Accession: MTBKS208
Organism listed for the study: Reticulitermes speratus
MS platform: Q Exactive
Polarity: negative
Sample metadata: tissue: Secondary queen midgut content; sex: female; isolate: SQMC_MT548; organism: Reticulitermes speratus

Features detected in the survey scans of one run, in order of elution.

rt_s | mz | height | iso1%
1430 | 453.270 | 2.2e4 | -
1433 | 446.855 | 1.3e4 | -
1435 | 505.834 | 1.3e4 | -
1438 | 508.874 | 2.3e4 | -
1440 | 384.863 | 2.3e4 | -
1440 | 422.944 | 1.3e4 | -
1440 | 364.887 | 1.3e4 | -
1442 | 488.879 | 1.3e4 | -
1443 | 383.353 | 1.8e4 | -
1443 | 401.882 | 1.4e4 | -
1445 | 334.865 | 1.3e4 | -
1447 | 404.918 | 1.4e4 | -
1447 | 614.828 | 1.4e4 | -
1447 | 457.862 | 1.3e4 | -
1448 | 310.880 | 1.5e4 | -
1448 | 310.858 | 1.5e4 | -
1448 | 414.912 | 1.4e4 | -
1454 | 487.811 | 1.7e4 | -
1454 | 257.959 | 1.7e4 | -
1454 | 443.865 | 1.7e4 | -
1454 | 325.862 | 1.4e4 | -
1454 | 404.848 | 1.4e4 | -
1454 | 343.045 | 1.3e4 | -
1454 | 308.907 | 1.3e4 | -
1456 | 357.061 | 1.5e4 | -
1457 | 392.869 | 1.5e4 | -
1457 | 572.789 | 1.4e4 | -
1457 | 480.852 | 1.4e4 | -
1457 | 500.844 | 1.3e4 | -
1459 | 300.902 | 1.5e4 | -
1460 | 703.263 | 2.2e4 | -
1460 | 371.850 | 1.3e4 | -
1464 | 375.844 | 2.2e4 | -
1464 | 432.855 | 1.5e4 | -
1465 | 334.865 | 1.4e4 | -
1467 | 307.937 | 1.4e4 | -
1467 | 495.844 | 1.3e4 | -
1468 | 348.859 | 3.0e4 | -
1468 | 266.968 | 1.3e4 | -
1470 | 428.838 | 1.5e4 | -
1475 | 553.458 | 3.7e4 | -
1475 | 562.814 | 1.9e4 | -
1477 | 494.361 | 1.4e4 | -
1478 | 447.923 | 1.5e4 | -
1478 | 698.910 | 1.4e4 | -
1478 | 348.844 | 1.3e4 | -
1478 | 348.870 | 1.3e4 | -
1480 | 492.805 | 1.7e4 | -
1480 | 445.832 | 1.5e4 | -
1482 | 466.389 | 1.8e4 | -
1482 | 338.887 | 1.5e4 | -
1482 | 292.987 | 1.3e4 | -
1483 | 309.856 | 3.2e4 | -
1483 | 261.851 | 1.6e4 | -
1483 | 461.806 | 1.3e4 | -
1485 | 400.836 | 1.3e4 | -
1487 | 307.937 | 1.5e4 | -
1487 | 342.825 | 1.4e4 | -
1487 | 521.810 | 1.3e4 | -
1487 | 550.798 | 1.3e4 | -
1488 | 459.329 | 1.6e4 | -
1488 | 370.931 | 1.6e4 | -
1488 | 422.944 | 1.4e4 | -
1488 | 452.848 | 1.3e4 | -
1490 | 556.816 | 1.5e4 | -
1491 | 343.045 | 1.3e4 | -
1493 | 421.842 | 1.8e4 | -
1493 | 432.820 | 1.6e4 | -
1494 | 585.819 | 1.8e4 | -
1496 | 434.893 | 1.5e4 | -
1496 | 480.170 | 1.4e4 | -
1496 | 296.948 | 1.3e4 | -
1499 | 296.997 | 2.2e4 | -
1499 | 432.855 | 1.3e4 | -
1504 | 428.839 | 1.4e4 | -
1504 | 657.256 | 1.3e4 | -
1507 | 340.907 | 1.6e4 | -
1507 | 424.868 | 1.5e4 | -
1510 | 438.918 | 1.7e4 | -
1512 | 608.810 | 1.7e4 | -
1515 | 232.914 | 2.1e4 | -
1515 | 384.884 | 1.6e4 | -
1515 | 468.895 | 1.6e4 | -
1515 | 518.833 | 1.3e4 | -
1517 | 286.970 | 3.6e4 | -
1517 | 406.847 | 1.4e4 | -
1521 | 492.805 | 1.5e4 | -
1522 | 248.900 | 2.0e4 | -
1522 | 404.918 | 1.5e4 | -
1522 | 425.841 | 1.4e4 | -
1522 | 384.935 | 1.3e4 | -
1524 | 475.849 | 1.9e4 | -
1524 | 416.832 | 1.5e4 | -
1524 | 355.101 | 1.5e4 | -
1524 | 452.849 | 1.4e4 | -
1525 | 550.798 | 1.5e4 | -
1525 | 242.976 | 1.3e4 | -
1526 | 437.814 | 1.3e4 | -
1528 | 592.836 | 1.8e4 | -
1528 | 414.912 | 1.4e4 | -
